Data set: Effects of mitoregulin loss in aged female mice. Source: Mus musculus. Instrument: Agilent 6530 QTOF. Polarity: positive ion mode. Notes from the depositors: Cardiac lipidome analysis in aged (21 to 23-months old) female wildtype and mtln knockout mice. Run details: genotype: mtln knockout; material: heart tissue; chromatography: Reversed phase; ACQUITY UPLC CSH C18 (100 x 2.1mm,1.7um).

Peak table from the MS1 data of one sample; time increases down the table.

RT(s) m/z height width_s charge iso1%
269 403.739 3.8e3 4 1 26
269 348.325 3.1e3 5 - -
270 628.194 8.3e3 4 1 61
270 635.487 3.4e3 4 - -
270 405.292 2.6e3 11 - -
270 783.461 2.5e3 4 2 93
270 608.451 2.3e3 4 - -
270 616.388 1.9e3 5 - -
272 690.601 6.3e3 4 1 47
272 458.405 4.6e3 6 - -
272 449.286 4.0e3 4 - -
272 480.387 3.7e3 11 - -
272 526.372 3.4e3 9 - -
272 224.084 3.2e3 15 - -
272 747.588 5.0e3 4 1 44
272 256.176 3.7e3 284 - -
272 882.576 3.2e3 16 1 54
272 397.274 2.7e3 3 - -
272 795.508 2.3e3 6 - -
272 846.561 2.1e3 6 1 50
272 796.517 1.9e3 9 1 61
273 359.315 2.7e4 3 1 20
273 376.341 1.8e4 4 - -
273 365.324 7.8e3 6 1 23
273 450.429 4.3e3 4 - -
273 341.305 4.1e3 4 - -
273 405.295 3.4e3 17 - -
273 723.633 3.1e3 4 - -
273 742.630 2.7e3 4 - -
274 436.340 2.4e4 4 1 25
274 256.226 1.9e4 4 1 17
274 501.461 6.1e3 5 1 34
274 254.211 5.1e3 4 - -
274 564.423 2.6e3 4 - -
274 459.410 2.1e3 7 - -
274 442.389 7.2e3 4 1 28
274 131.034 5.0e3 4 - -
274 113.023 4.0e3 4 - -
274 515.476 3.5e3 4 1 38
274 456.402 3.4e3 5 - -
274 393.293 3.1e3 22 - -
274 724.465 2.8e3 8 3 116
274 261.143 2.7e3 4 - -
275 875.541 1.3e4 5 2 104
275 584.030 1.2e4 6 3 118
275 377.267 9.9e3 5 1 27
275 646.654 3.6e3 3 - -
275 438.273 2.5e3 7 - -
275 438.778 2.3e3 5 - -
275 515.332 2.1e3 7 - -
276 358.311 9.7e3 3 - -
276 645.629 4.3e3 4 - -
276 342.334 2.4e3 4 - -
276 438.524 2.2e3 6 - -
276 549.360 2.1e3 13 - -
277 671.646 1.5e4 4 1 48
277 319.300 3.3e3 4 - -
277 525.904 2.7e3 6 - -
277 767.615 5.7e3 4 - -
277 408.381 2.8e3 6 - -
277 430.369 2.1e3 5 - -
277 717.214 2.0e3 10 - -
278 460.273 2.3e3 14 - -
278 556.457 2.2e3 8 1 37
278 537.372 2.1e3 6 - -
280 867.621 3.0e3 5 - -
280 225.132 2.1e3 53 - -
281 721.358 1.3e4 6 1 52
281 772.465 1.2e4 5 1 58
281 798.482 4.8e3 5 1 58
281 734.804 1.9e3 16 3 126
281 758.444 1.9e3 3 - -
282 744.432 7.9e3 5 1 47
282 395.257 5.5e3 4 - -
282 444.403 5.0e3 6 1 33
282 565.304 4.6e3 5 1 52
282 115.039 4.2e3 4 - -
282 737.330 3.1e3 6 1 51
282 384.777 2.5e3 10 - -
282 402.356 2.3e3 5 - -
282 598.464 2.0e3 6 - -
282 551.603 2.0e3 16 2 61
282 245.177 5.7e3 5 - -
282 133.050 3.9e3 4 - -
282 359.309 2.6e3 4 - -
283 436.340 1.7e4 5 1 27
283 256.227 1.4e4 4 1 20
283 501.462 8.9e3 4 1 38
283 338.341 8.5e3 9 1 25
283 272.222 6.1e3 4 - -
283 361.268 5.6e3 9 - -
283 254.212 5.0e3 4 - -
283 283.176 4.3e3 282 1 30
283 113.132 4.0e3 5 - -
283 769.558 3.8e3 4 1 49
283 278.210 3.2e3 4 - -
283 452.313 2.8e3 5 1 38
283 517.346 1.9e3 6 - -
284 478.389 2.3e4 5 1 34
284 492.405 1.4e4 5 - -
284 149.023 6.3e3 5 - -
284 429.241 6.0e3 8 1 43
284 466.462 4.1e3 5 1 36
284 261.138 3.8e3 11 - -
284 279.161 3.0e3 6 - -
284 604.388 2.2e3 7 - -
284 397.292 1.9e3 13 - -
284 756.503 5.5e3 4 - -
284 493.397 5.3e3 6 - -
284 674.927 3.1e3 9 2 49
285 514.483 2.0e4 4 1 45
286 674.673 2.1e3 10 2 111
286 555.510 2.0e3 6 1 47
286 458.421 1.6e4 5 1 32
286 388.342 1.2e4 4 1 26
286 340.286 1.0e4 5 2 51
286 472.437 9.9e3 5 1 38
286 679.561 6.9e3 5 1 49
286 416.374 3.6e3 6 - -
286 783.574 2.8e3 5 1 59
286 408.381 2.6e3 6 - -
287 698.341 1.5e4 4 1 43
287 768.419 7.3e3 4 1 42
287 782.439 6.3e3 4 1 48
287 763.606 2.1e3 3 - -
288 434.319 6.9e3 6 2 58
288 867.627 4.6e3 5 1 55
288 703.295 2.8e3 4 1 52
289 324.326 8.1e3 4 1 23
289 526.372 3.1e3 9 - -
289 449.320 3.6e3 7 - -
289 665.545 2.8e3 4 1 50
290 354.337 5.6e3 5 1 32
290 368.425 2.4e3 6 1 32
291 405.300 6.0e3 4 - -
291 588.446 4.6e3 4 1 40
291 593.403 4.4e3 4 1 45
291 460.273 2.1e3 18 - -
291 728.494 3.1e3 4 - -
291 851.510 2.2e3 3 - -
291 427.283 2.0e3 26 - -
292 767.614 1.2e4 4 1 50
292 570.445 3.4e3 4 1 43
292 225.209 3.2e3 26 - -
293 384.313 7.9e3 5 - -
293 490.382 1.9e3 4 - -
295 621.311 1.7e4 4 1 37
295 826.583 1.6e4 4 1 50
295 659.267 8.8e3 5 1 36
295 666.369 6.9e3 4 1 42
295 840.597 6.7e3 4 1 59
295 684.469 4.3e3 4 1 39
295 694.401 4.2e3 5 1 51
295 736.449 3.2e3 5 1 48
295 761.462 3.1e3 5 1 68
295 720.422 3.0e3 4 1 48
295 795.575 2.8e3 4 1 62
295 725.456 2.7e3 3 1 28
295 1263.595 2.6e3 4 1 70
295 812.566 2.4e3 4 1 50
295 784.535 1.9e3 6 - -
296 793.508 2.1e3 4 - -
296 422.399 2.0e3 6 1 45
296 526.867 2.0e3 36 - -
298 822.564 5.8e3 21 - -
298 317.145 5.7e3 21 1 15
298 544.330 5.4e3 4 2 67
298 545.330 5.4e3 5 2 53
298 628.477 3.9e3 5 - -
298 574.438 3.5e3 4 - -
298 331.160 3.1e3 24 - -
298 580.433 2.6e3 6 1 37
298 1087.648 2.6e3 5 1 63
299 560.424 3.7e3 5 1 47
299 263.180 2.9e3 5 - -
299 473.317 2.5e3 5 - -
299 612.484 5.5e3 5 1 37
299 303.129 3.7e3 19 - -
299 398.328 2.9e3 6 - -
299 509.322 2.7e3 5 2 51
299 239.223 2.4e3 16 - -
299 509.070 2.2e3 4 2 98
300 678.425 6.1e3 6 3 126
300 1017.130 2.6e3 6 2 133
300 423.323 2.5e3 4 1 38
300 430.424 2.4e3 4 - -
301 111.115 1.9e3 6 - -
301 606.439 2.5e3 6 1 46
302 390.334 8.1e3 5 - -
302 717.690 5.0e3 3 1 51
302 757.680 4.5e3 4 1 44
302 823.562 3.2e3 26 - -
302 374.359 3.1e3 5 1 32
302 741.707 2.0e3 4 1 48
303 368.352 8.5e3 4 1 23
304 427.254 1.3e4 5 1 40
304 576.418 1.1e4 5 1 36
304 590.434 1.1e4 5 1 36
304 467.245 8.8e3 6 1 39
304 489.313 6.3e3 5 1 41
304 506.340 6.3e3 5 1 40
304 307.336 3.4e3 8 1 29
304 462.290 3.0e3 6 1 40
304 526.367 2.8e3 11 - -
304 445.266 2.5e3 6 - -
304 367.357 1.9e3 4 - -
304 745.566 1.9e3 4 - -
304 419.317 5.0e3 8 1 38
304 502.318 4.9e3 22 1 49
304 476.327 4.5e3 11 1 27
304 385.369 3.0e3 4 - -
305 702.215 5.3e3 4 1 68
305 546.409 4.3e3 6 - -
305 562.409 2.8e3 6 1 45
305 516.335 2.0e3 22 - -
306 642.438 6.5e3 5 1 46
306 884.544 5.8e3 9 1 57
306 712.513 4.3e3 5 1 49
306 698.485 2.2e3 4 - -
306 610.469 2.2e3 4 1 53
307 623.647 3.9e3 3 1 46
307 441.299 3.2e3 16 - -
307 422.398 2.7e3 6 1 41
307 694.468 2.5e3 3 1 65
308 494.495 3.1e3 6 1 40
308 444.383 2.2e3 5 - -
309 437.194 6.8e3 13 1 31
309 425.446 4.4e3 10 - -
309 687.672 2.4e3 7 - -
310 716.692 6.5e3 5 1 58
310 749.603 3.0e3 5 1 57
311 355.368 2.9e4 5 1 30
311 319.336 1.5e4 5 1 27
311 693.386 9.3e3 5 1 48
311 321.316 7.1e3 5 1 28
311 1019.018 5.3e3 6 1 72
311 343.349 4.7e3 6 - -
311 140.068 4.2e3 6 - -
311 376.299 3.6e3 6 1 26
312 566.442 1.2e4 5 1 35
312 767.612 5.4e3 5 1 58
312 1006.659 4.6e3 4 1 66
312 302.304 2.6e3 6 - -
313 419.324 1.5e4 8 1 32
313 860.544 3.7e3 5 1 78
313 806.562 2.0e3 16 1 49
313 667.963 1.9e3 18 2 80
314 385.331 9.0e3 6 1 29
314 578.435 3.7e3 4 1 39
314 358.366 1.9e3 85 1 27
315 472.436 2.1e3 6 1 45
315 525.902 1.9e3 6 - -
316 506.420 3.3e3 16 1 39
316 502.319 4.2e3 59 - -
316 520.435 2.1e3 23 - -
317 436.415 5.3e3 5 - -
317 458.399 3.5e3 4 1 38
317 575.905 3.1e3 13 1 26
317 736.448 3.0e3 4 1 46
317 750.469 2.7e3 4 - -
317 666.371 2.5e3 4 1 46
318 362.299 2.9e3 14 - -
318 836.545 8.0e3 6 1 52
318 441.300 4.6e3 14 1 44
319 826.541 3.3e3 6 1 57
320 321.351 2.5e3 4 - -
321 694.468 2.3e4 5 1 46
321 764.547 1.1e4 5 1 49
321 421.365 7.1e3 5 1 28
321 778.562 4.5e3 5 1 50
321 407.316 3.5e3 9 - -
321 413.267 2.7e3 25 - -
322 481.875 8.2e3 5 2 73
322 962.735 1.9e3 5 - -
322 124.087 1.9e3 63 - -
323 698.485 3.4e3 4 - -
323 795.644 3.2e3 6 1 55
323 398.332 2.3e3 6 2 58
323 934.640 1.8e4 5 1 63
323 955.571 1.0e4 4 1 60
323 104.134 4.5e3 61 - -
323 772.818 2.0e3 6 3 148
324 939.596 1.1e4 4 1 67
325 575.903 3.4e3 8 1 44
326 685.919 3.3e3 5 2 90
327 812.545 1.9e3 10 1 58
328 317.144 6.6e3 33 - -
328 217.104 4.3e3 40 - -
328 547.518 3.2e3 5 - -
328 587.512 2.2e3 5 1 45
328 225.131 2.0e3 58 - -
329 436.414 4.4e3 6 1 33
329 458.396 3.2e3 6 - -
329 333.350 2.8e3 5 - -
330 433.364 1.3e4 6 1 30
330 523.519 2.0e3 6 1 42
331 541.263 1.8e4 5 1 42
331 536.308 5.0e3 6 1 52
331 557.238 3.5e3 5 1 45
331 519.281 2.9e3 4 - -
331 427.254 2.1e3 5 1 40
331 670.468 2.4e4 5 1 43
331 1006.767 1.9e4 5 1 64
331 740.546 1.2e4 5 1 53
331 336.262 5.9e3 6 3 65
331 525.901 5.7e3 5 - -
331 526.396 5.1e3 4 - -
331 754.560 4.9e3 5 1 51
331 675.424 2.2e3 5 1 46
332 118.086 2.3e4 58 - -
332 354.301 7.4e3 6 2 45
332 707.593 5.2e3 4 1 42
332 653.436 2.0e3 6 1 59
333 788.543 9.3e3 6 1 51
333 771.518 3.5e3 7 1 48
333 793.500 2.3e3 7 1 59
333 554.441 5.3e3 6 1 33
333 399.345 2.1e3 9 1 35
333 421.329 2.1e3 9 1 44
335 352.356 4.9e3 5 1 27
335 494.495 3.1e3 5 1 35
336 350.341 5.3e3 6 1 27
336 822.483 2.0e4 5 1 54
336 852.556 9.7e3 6 1 54
336 448.337 4.7e3 7 2 61
336 895.661 3.2e3 6 1 52
336 693.577 1.9e3 6 1 62
337 850.591 4.0e3 7 1 59
337 829.577 3.0e3 4 1 67
338 696.483 1.5e4 4 1 47
338 766.561 8.4e3 4 1 57
338 331.161 4.0e3 32 - -
338 780.575 3.9e3 4 1 49
338 752.539 2.2e3 4 - -
338 701.439 1.9e3 4 - -
338 303.129 4.8e3 32 - -
338 211.192 2.1e3 42 - -
339 867.629 1.8e4 5 1 51
339 186.058 1.1e4 55 - -
339 434.321 1.1e4 5 2 54
339 225.209 3.7e3 41 - -
339 239.223 3.1e3 33 1 28
340 261.131 4.2e3 47 - -
341 756.523 2.0e3 5 1 43
341 224.128 1.1e4 60 - -
343 795.645 8.3e3 6 1 52
343 398.328 5.9e3 6 2 54
343 496.473 7.8e3 5 1 39
343 850.560 6.4e3 7 1 53
343 776.233 4.3e3 4 1 67
344 540.035 2.2e3 35 - -
345 1006.767 2.1e4 6 1 67
345 336.262 5.2e3 6 3 59
345 625.322 1.9e3 8 1 40
345 608.465 3.6e3 8 1 36
347 778.537 4.9e3 8 - -
347 712.504 3.1e3 7 1 47
347 822.560 3.0e3 6 - -
347 416.218 2.0e3 34 1 24
348 888.519 1.9e4 9 1 58
348 958.596 9.2e3 9 1 61
348 838.559 4.8e3 9 1 50
348 972.612 4.2e3 9 1 65
348 726.531 1.2e4 6 1 49
348 653.443 6.2e3 5 1 55
348 675.425 4.6e3 6 1 46
348 786.549 2.0e3 5 1 54
348 770.543 2.0e3 4 - -
349 691.400 2.5e3 6 1 56
350 469.330 3.3e3 22 1 33
350 656.511 2.5e3 6 - -
350 893.478 2.5e3 9 1 52
350 239.222 2.1e3 11 - -
351 378.373 2.6e3 5 1 29
352 525.902 2.0e3 5 - -
353 675.543 1.1e4 6 1 38
353 849.607 2.5e3 6 - -
353 786.509 1.5e4 6 1 51
353 816.550 3.9e3 9 - -
353 916.546 2.5e3 6 1 70
353 738.524 2.2e3 6 1 52
353 796.559 2.1e3 6 - -
354 900.553 1.9e4 6 1 61
354 752.552 1.2e4 5 1 50
354 724.517 6.7e3 6 1 56
354 701.439 4.1e3 8 1 48
354 679.460 2.7e3 6 - -
355 826.539 7.8e3 6 - -
355 894.599 6.3e3 6 1 62
355 850.578 7.2e3 9 1 60
355 580.458 3.3e3 6 1 35
356 623.465 4.3e3 6 2 68
356 131.162 4.1e3 60 - -
358 449.396 1.4e4 6 1 34
358 800.521 1.4e4 6 1 48
358 447.349 3.9e3 23 1 36
358 990.668 3.3e3 4 1 78
358 762.539 2.6e3 11 - -
358 995.622 1.9e3 3 1 74
359 679.708 5.1e3 4 1 64
